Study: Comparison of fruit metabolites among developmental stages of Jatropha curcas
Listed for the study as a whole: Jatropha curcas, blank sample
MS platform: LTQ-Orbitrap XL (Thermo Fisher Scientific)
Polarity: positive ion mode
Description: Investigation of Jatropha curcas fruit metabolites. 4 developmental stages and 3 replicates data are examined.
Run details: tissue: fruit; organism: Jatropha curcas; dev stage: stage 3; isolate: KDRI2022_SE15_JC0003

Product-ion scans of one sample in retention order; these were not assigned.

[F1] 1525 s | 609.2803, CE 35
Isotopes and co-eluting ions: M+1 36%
above 20% of base peak: [449.2937,398.2272,448.2086,397.2307,578.3438]
below 20%: [195.0524,366.2524,437.2290,577.5740,369.2145,436.2426,365.2209,368.2070,236.1066,196.0939,592.3486,593.3369,435.2874,237.2189,174.1057,336.2513,224.2083,404.3060,337.2900,349.2461,367.4414,561.2059,381.3767,434.3102,334.3062,354.2097,192.1461,175.1759,399.3456,355.2708,405.2558]

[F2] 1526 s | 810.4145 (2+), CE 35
above 20% of base peak: [736.3582,737.0675,679.8002,680.7090,1164.3752]
below 20%: [666.0829,1165.4679,802.0627,787.8188,1065.4131,722.4131,1221.5519,788.4631,723.1082,801.4464,793.1243,1166.5693,738.0185,1222.5593,794.0427,1066.4458,666.9755,994.4479,1223.5305,728.1126,789.1210,308.1520,456.2108,538.3796,995.4371,727.3652,439.1304,780.5937,1137.5328,714.3115,682.2814]

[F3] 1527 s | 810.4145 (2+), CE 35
above 20% of base peak: [736.5966,679.8690,680.5513,801.7836,737.4040]
below 20%: [1164.4532,788.0816,1165.5312,722.6252,1065.4969,665.8100,1221.4724,666.5469,802.5444,738.0604,789.0460,1222.5906,1166.5724,793.2374,1066.5098,681.6018,994.4324,728.0014,723.4572,308.2934,793.8965,456.2333,728.7538,439.1868,1223.5829,995.4842,671.1052,794.5140,538.3372,555.2728,780.1206]

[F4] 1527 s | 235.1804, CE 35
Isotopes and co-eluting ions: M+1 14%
above 20% of base peak: [86.0388]
below 20%: [87.0171,166.0678]

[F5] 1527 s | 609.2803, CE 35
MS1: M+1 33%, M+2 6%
above 20% of base peak: [398.2807,449.2457,448.1993,397.2268,578.3160]
below 20%: [195.0934,366.3121,437.1686,436.2313,577.4752,369.3289,365.2402,368.3746,196.1557,236.1010,435.4158,593.2503,237.2067,592.2709,224.1703,561.2147,348.1801,381.2188,434.1721,336.3531,337.2701,414.3531,405.3254,349.1774,380.2557,338.1384,175.1732,354.2476,323.2656,399.3268,334.3637]

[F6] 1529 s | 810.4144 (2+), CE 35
above 20% of base peak: [736.6061,680.0530,801.7776]
below 20%: [737.5936,788.0773,1164.4075,666.1252,681.0991,722.6649,1165.4955,1221.4771,1065.4028,802.5104,1066.4370,1222.5391,994.3478,793.4926,1166.5238,789.0682,728.1750,667.2262,456.1565,995.4382,723.4552,794.4628,308.1720,1223.4919,538.2679,439.0133,626.3522,671.9691,555.1775,671.0358,792.6255,1358.7428,1224.5659]

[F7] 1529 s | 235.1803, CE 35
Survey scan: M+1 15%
above 20% of base peak: [86.0486]
below 20%: [87.1463,166.1066]

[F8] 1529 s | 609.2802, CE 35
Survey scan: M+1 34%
above 20% of base peak: [398.2903,449.2453,448.2402,397.2360,578.2619]
below 20%: [195.0689,366.2499,437.2545,436.2189,365.2552,368.2187,369.2370,236.1481,577.2693,196.1824,592.3640,593.2258,237.1763,435.3964,174.1682,434.2855,349.3194,561.2765,337.1263,380.2202,224.1496,192.2054,334.2599,348.3105,414.1989,367.3074,404.2277,175.1573,354.2794,333.1524,336.2130]

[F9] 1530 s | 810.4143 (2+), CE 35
above 20% of base peak: [737.0399,736.3693,679.8619,680.5577,801.7638,788.0723,1164.5483,722.6107]
below 20%: [1165.5172,666.6138,1065.3634,1221.5070,665.8807,802.5109,1166.4912,1222.5547,793.1879,788.9788,1066.4602,737.9062,994.3797,723.5687,727.6811,681.5604,794.1055,1163.9233,308.3022,995.4754,728.6035,439.2638,456.1682,538.3037,1223.5419,626.2692,1067.4982,555.2559]

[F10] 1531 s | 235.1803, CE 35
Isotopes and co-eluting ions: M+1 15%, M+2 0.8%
above 20% of base peak: [86.0363]
below 20%: [87.0352,166.1061]

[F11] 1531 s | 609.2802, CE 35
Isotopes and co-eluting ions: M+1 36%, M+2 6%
above 20% of base peak: [398.2433,449.2466,448.2360,397.2307,578.3293]
below 20%: [195.0791,437.2273,577.5225,436.1355,369.2737,366.3007,368.1857,365.3182,236.1302,592.2493,196.0653,435.2421,237.2332,593.2496,337.1923,174.1352,367.1761,224.1487,192.1064,414.3055,336.2961,434.3098,349.1923,561.2790,354.3167,334.2380,380.2673,381.2322,175.1942,399.4029,225.0943]

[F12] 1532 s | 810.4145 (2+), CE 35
above 20% of base peak: [736.3871,737.0610,680.1042,788.1536,1164.4556,801.7322,722.6306,1165.4604]
below 20%: [681.1415,1065.4565,1221.5161,666.5220,665.9030,793.1674,1222.5403,738.0541,1066.5078,727.5887,794.0981,723.6592,994.3983,789.0880,1166.5483,308.2795,802.6205,456.2605,995.4473,538.3589,439.1318,555.3154,728.5922,795.1190,1136.4722,1223.5420,1067.5814,290.3335]

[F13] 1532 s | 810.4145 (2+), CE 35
above 20% of base peak: [737.0647,736.3464,680.6365,679.8669,801.7591,1164.4556,1165.5563]
below 20%: [787.8323,722.3856,793.6943,738.0181,666.5682,788.5771,1221.4523,665.8477,723.2288,1065.4432,802.4947,1222.4214,994.4279,1066.5638,1166.5806,727.5798,792.7640,995.4329,308.2391,456.1478,1223.5610,1358.5176,538.2925,555.2253,728.3798,780.2979,439.3514,789.3707,682.0594]

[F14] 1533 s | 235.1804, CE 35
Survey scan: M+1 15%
above 20% of base peak: [86.0472]
below 20%: [87.1280,166.1688]

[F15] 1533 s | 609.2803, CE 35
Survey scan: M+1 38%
above 20% of base peak: [398.2584,449.2496,448.2268,397.2303,578.2984]
below 20%: [195.1079,366.2307,577.4625,437.2125,436.2274,369.2341,368.1747,365.2446,236.1224,592.4182,196.2315,237.2100,435.4084,174.0994,434.2123,224.2764,593.3028,561.1052,337.2761,192.0992,380.2378,349.3532,414.3659,381.3087,354.2625,175.1715,413.1884,336.3142,348.3981,560.1506,225.1975]

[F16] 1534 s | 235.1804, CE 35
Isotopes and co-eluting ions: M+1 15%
above 20% of base peak: [86.0560]
below 20%: [87.0733,166.1247]

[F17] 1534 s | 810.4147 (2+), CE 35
above 20% of base peak: [737.0364,680.0524,736.3113,801.7828,1164.4363,788.0701,722.6553]
below 20%: [1165.4712,666.1324,681.0131,1221.5082,1065.3231,802.4630,1222.5793,793.5851,738.0271,789.1328,1166.5437,1066.3665,728.0660,994.3710,723.5605,995.3626,308.2186,456.3344,667.0735,538.2515,792.7852,681.9335,1223.6045,794.3427,421.2675,1067.4357,555.3333,671.2946,1358.5125]

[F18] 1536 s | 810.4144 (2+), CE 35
above 20% of base peak: [737.0566,736.4222,680.1039,801.7631,1164.4636,788.1226,666.1121,1165.4358]
below 20%: [681.1526,722.9761,1221.5129,1065.3976,802.6336,793.5866,722.3380,1066.4198,1222.5679,1166.5208,737.9855,789.1014,994.4240,728.2042,995.4990,723.7747,308.2103,667.1326,456.2090,1223.5232,538.3275,727.3389,792.6771,439.2018,1067.5247,682.0526,1358.4442,626.2891]

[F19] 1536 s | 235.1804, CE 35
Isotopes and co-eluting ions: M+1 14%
above 20% of base peak: [86.0559]
below 20%: [87.0510,166.1168]

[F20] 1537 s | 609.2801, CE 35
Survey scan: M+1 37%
above 20% of base peak: [398.2449,449.2559,448.2228,397.2354,578.3240]
below 20%: [195.1024,366.2695,437.2523,365.2095,436.2164,369.1324,236.1364,577.3041,368.2195,196.1690,592.2468,593.2722,237.2852,435.4667,174.1858,367.4041,434.2621,192.1266,414.3162,404.2469,381.2427,561.1625,224.2429,380.2198,193.1798,337.2374,348.2692,405.2478,175.1502,353.1796,242.1764]

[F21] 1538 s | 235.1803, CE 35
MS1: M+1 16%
above 20% of base peak: [86.0554]
below 20%: [87.1033,166.0447]

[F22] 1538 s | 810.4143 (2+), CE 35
above 20% of base peak: [736.3418,736.9510,801.9119,679.8163,680.5477,1164.4640,737.5845]
below 20%: [1165.4897,787.8280,788.6065,722.6531,666.5998,1065.4369,665.7722,1221.4473,1222.5021,793.3989,1166.5122,994.3896,1066.6040,681.6238,728.5935,738.6323,456.2267,723.5720,555.2860,308.2242,995.4633,1223.4307,538.3306,727.6717,1358.6847,1067.4442,794.2923,626.3340,789.5616]

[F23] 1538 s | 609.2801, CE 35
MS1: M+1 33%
above 20% of base peak: [398.2310,448.3553,449.2552,397.2619,578.3101,195.0907]
below 20%: [366.2398,436.2344,437.2118,577.4072,369.2059,368.2525,365.2538,236.1723,196.1485,592.3323,237.1396,224.1084,593.3358,174.1750,435.2117,591.5746,192.0638,337.2245,349.2113,434.2971,381.2809,561.1342,336.1478,367.2939,404.3585,380.3904,414.2021,204.2378,348.1941,354.2461]

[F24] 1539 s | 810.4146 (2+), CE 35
above 20% of base peak: [736.5855,679.8302,680.5696]
below 20%: [1164.4978,737.5795,801.8287,1165.4780,787.8552,788.6038,1065.3838,1221.5697,666.6530,723.0632,665.8364,722.3770,793.5339,1222.4934,1066.4536,728.1518,994.4003,1166.4578,681.4514,308.1798,439.2073,995.3984,456.2096,1223.4607,538.3273,727.3867,792.7578,794.5004,1067.5560,555.2123,780.1990,626.4204,671.1310]

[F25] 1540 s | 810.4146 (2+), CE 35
above 20% of base peak: [736.6168,680.0654,801.8279]
below 20%: [737.6122,1164.5077,788.0587,722.5935,681.0511,1165.5012,665.8965,1065.4409,1222.5388,1221.4557,802.7269,666.8004,793.1322,789.1360,1066.4656,723.6845,794.1580,727.8771,994.3705,1166.5204,995.2973,1223.5814,780.3950,555.3278,308.2610,456.1859,682.3438,538.2433,626.2529,1067.5248,1359.6215,439.1334,671.5170]

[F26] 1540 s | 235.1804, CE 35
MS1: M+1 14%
above 20% of base peak: [86.0338]
below 20%: [87.0691,166.1626]

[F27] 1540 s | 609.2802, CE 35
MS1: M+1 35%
above 20% of base peak: [398.2285,449.2385,448.1788,397.2277,578.2892]
below 20%: [195.0631,437.1929,366.3154,369.2322,365.1276,577.2470,436.2491,236.2169,368.2261,196.1765,592.2480,237.2509,593.2823,224.0547,435.4050,174.1331,561.2863,414.4191,337.1826,192.2019,434.2780,349.2137,348.2067,336.1265,380.1597,225.1183,175.1804,399.3617,581.3542,355.2203,404.2598]

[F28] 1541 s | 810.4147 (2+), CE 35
above 20% of base peak: [737.0836,736.2884,679.8069,680.5314,1164.4733,788.0153,1165.5298]
below 20%: [801.8196,665.9968,722.6486,1221.5269,793.6017,1065.4712,1166.5868,1066.4401,994.3693,1222.5760,727.7344,788.9628,792.6480,681.4559,456.2716,995.4135,308.2241,723.5314,666.9612,728.6386,802.5428,1067.5181,555.1363,780.2170,1223.6685,611.6779,538.3889,1136.3075,1224.7550]

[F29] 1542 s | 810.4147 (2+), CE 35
above 20% of base peak: [736.5784,680.0530,737.5356,801.7924]
below 20%: [1164.4781,681.0609,1165.5106,722.6310,788.6802,787.8182,665.8509,1221.4993,1065.5060,666.5779,1222.4946,802.4830,793.1647,994.2983,794.1823,1166.5273,1066.4540,728.1569,456.2383,723.5497,308.1617,1223.5037,995.4411,538.2180,439.1143,1067.3782,1358.4657,555.1758,1359.5942,671.4031,609.5760,727.3460]

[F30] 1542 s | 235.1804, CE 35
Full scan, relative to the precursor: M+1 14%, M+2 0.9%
above 20% of base peak: [86.0268]
below 20%: [87.1445,166.1389]

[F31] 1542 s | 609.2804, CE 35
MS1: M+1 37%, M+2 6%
above 20% of base peak: [398.3624,449.2628,448.2471,397.2448,578.2796]
below 20%: [195.1498,437.1659,366.2632,369.2348,368.2796,436.1940,365.3653,236.0914,196.1336,577.3710,592.3106,435.3717,237.2764,593.2906,174.0458,224.1226,337.2108,434.2896,404.3002,349.2748,367.2316,414.3617,336.2821,354.2422,561.2771,380.2391,254.2686,322.1622,334.3007,225.1181,399.3055]

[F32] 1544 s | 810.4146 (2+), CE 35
above 20% of base peak: [736.5807,680.0607,801.7619]
below 20%: [737.6119,1164.4287,1165.4935,722.5569,666.0506,802.4357,788.5374,787.8031,1065.4143,1221.5027,680.8817,1222.5900,793.1033,1066.4320,994.3908,794.0169,1166.5112,727.8532,681.4933,667.0002,995.4418,723.5148,308.2701,456.2326,555.2947,439.1898,789.3980,1359.5924,671.4984,1358.4639,1067.5049,682.5661,738.6017]

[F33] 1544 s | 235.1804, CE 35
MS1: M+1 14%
above 20% of base peak: [86.0158]
below 20%: [87.1147,166.0800]

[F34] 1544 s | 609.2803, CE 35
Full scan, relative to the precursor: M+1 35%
above 20% of base peak: [398.2405,449.2463,448.2062,397.2348,578.3166]
below 20%: [195.0270,366.2682,436.3065,437.2734,369.2938,577.3162,368.2156,365.3106,236.1858,196.0964,435.4735,592.2368,237.1992,593.2738,174.0961,434.2258,349.2440,337.2402,348.2413,380.3965,224.2793,414.2906,192.1157,591.3383,354.2506,561.2364,580.9251,381.4283,225.1321,336.3306,399.3452]

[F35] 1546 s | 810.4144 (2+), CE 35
above 20% of base peak: [737.1198,736.3084,680.5401,801.7888,679.7769,1164.4774,788.0904]
below 20%: [722.5676,1165.5239,666.0422,1065.3496,1221.5254,793.1566,802.5030,1066.4707,1222.5415,1166.5579,994.3787,794.1663,723.5766,681.5434,789.0326,727.7083,456.1735,728.5344,666.9017,1223.5732,1358.5292,308.2056,439.1693,780.3325,555.2769,995.3981,1359.6075,538.3242,1136.5298]

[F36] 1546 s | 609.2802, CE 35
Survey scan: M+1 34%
above 20% of base peak: [398.2567,449.2252,448.2104,397.2429,578.2825]
below 20%: [195.1563,366.2516,437.1483,436.2139,369.1943,365.2686,236.1974,577.2565,368.1678,196.1356,593.2022,592.1136,224.1741,192.1490,174.1021,435.3267,367.2482,434.2078,349.1663,561.3817,334.1932,336.3592,225.1641,237.1719,337.1199,404.2645,414.2352,405.2108,354.1759,380.4666,338.2070]

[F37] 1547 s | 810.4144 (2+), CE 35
above 20% of base peak: [736.5856,679.7673,680.3916]
below 20%: [1164.4635,737.6899,722.5993,666.0887,1165.5293,681.0225,802.0149,787.7899,788.5559,1065.4177,1221.5435,1222.5225,793.7770,801.3979,1066.4304,723.6062,994.3913,727.6782,1166.5486,792.9129,667.1033,456.2162,728.5306,308.2104,995.5100,671.3441,780.2602,538.4349,555.2933,1067.4421,1136.6038,1359.5406,1223.4646]

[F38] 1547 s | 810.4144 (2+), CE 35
above 20% of base peak: [736.3456,737.0753,801.9330,680.5140,679.7672,1164.4720,788.1188]
below 20%: [1165.5408,666.6031,723.1710,1065.4468,1221.5291,665.7994,722.3906,738.0512,793.0193,994.3602,1222.5448,1066.5039,1166.4766,794.0208,789.1225,681.5892,308.1893,727.8562,728.6400,1223.5085,456.2520,555.3417,995.4003,780.2807,439.2110,1358.6456,671.3763,795.2427,538.3685]

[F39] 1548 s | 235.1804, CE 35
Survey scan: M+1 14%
above 20% of base peak: [86.0201]
below 20%: [87.1218,166.0932]

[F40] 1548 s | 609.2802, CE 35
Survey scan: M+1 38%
above 20% of base peak: [398.2400,449.1979,448.2234,397.2601,578.3934]
below 20%: [195.0444,366.1784,436.2299,437.2173,577.4129,236.1278,369.3210,368.2317,365.1840,196.1597,237.1315,592.2488,593.2210,174.1170,224.2383,434.3378,337.3488,435.2724,380.1774,381.1744,192.1810,414.3209,404.1384,399.2205,367.2952,336.3865,354.3152,175.1943,561.3685,560.2299,338.2859]
